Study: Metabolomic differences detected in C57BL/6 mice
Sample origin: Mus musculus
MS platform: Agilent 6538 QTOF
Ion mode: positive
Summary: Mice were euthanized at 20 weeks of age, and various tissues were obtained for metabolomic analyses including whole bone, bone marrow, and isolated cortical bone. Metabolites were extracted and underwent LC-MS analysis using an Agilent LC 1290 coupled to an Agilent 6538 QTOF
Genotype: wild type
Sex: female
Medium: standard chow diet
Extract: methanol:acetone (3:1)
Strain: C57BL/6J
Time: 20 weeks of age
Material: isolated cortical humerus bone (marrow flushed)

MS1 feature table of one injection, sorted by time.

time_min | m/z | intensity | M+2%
22.64 | 887.769 | 1.6e3 | -
22.64 | 333.150 | 1.3e3 | -
22.66 | 462.862 | 2.1e3 | -
22.66 | 551.346 | 1.3e3 | -
22.66 | 835.760 | 1.3e3 | -
22.68 | 505.852 | 2.2e3 | -
22.68 | 282.277 | 2.1e3 | -
22.68 | 767.773 | 1.6e3 | -
22.68 | 1091.730 | 1.4e3 | -
22.68 | 453.164 | 1.3e3 | -
22.71 | 104.958 | 3.7e3 | -
22.71 | 410.847 | 3.1e3 | -
22.71 | 964.784 | 2.0e3 | -
22.71 | 464.900 | 1.5e3 | -
22.73 | 702.850 | 5.6e3 | -
22.73 | 394.876 | 2.6e3 | -
22.73 | 573.840 | 2.4e3 | -
22.73 | 489.882 | 2.1e3 | -
22.73 | 430.382 | 1.9e3 | -
22.73 | 172.093 | 1.3e3 | -
22.73 | 385.287 | 1.3e3 | -
22.75 | 404.912 | 6.2e3 | -
22.75 | 379.907 | 2.6e3 | -
22.75 | 551.624 | 2.3e3 | -
22.75 | 413.261 | 2.1e3 | -
22.75 | 421.896 | 1.9e3 | -
22.75 | 298.965 | 1.8e3 | -
22.78 | 930.767 | 1.9e3 | -
22.78 | 1048.737 | 1.4e3 | -
22.78 | 1023.738 | 1.3e3 | -
22.80 | 336.918 | 7.9e3 | -
22.80 | 139.100 | 7.1e3 | -
22.80 | 404.905 | 6.7e3 | -
22.80 | 625.863 | 2.6e3 | -
22.80 | 410.854 | 2.5e3 | -
22.80 | 641.825 | 2.3e3 | -
22.80 | 412.851 | 2.3e3 | -
22.80 | 609.871 | 1.5e3 | -
22.80 | 363.925 | 1.4e3 | -
22.80 | 998.742 | 1.3e3 | -
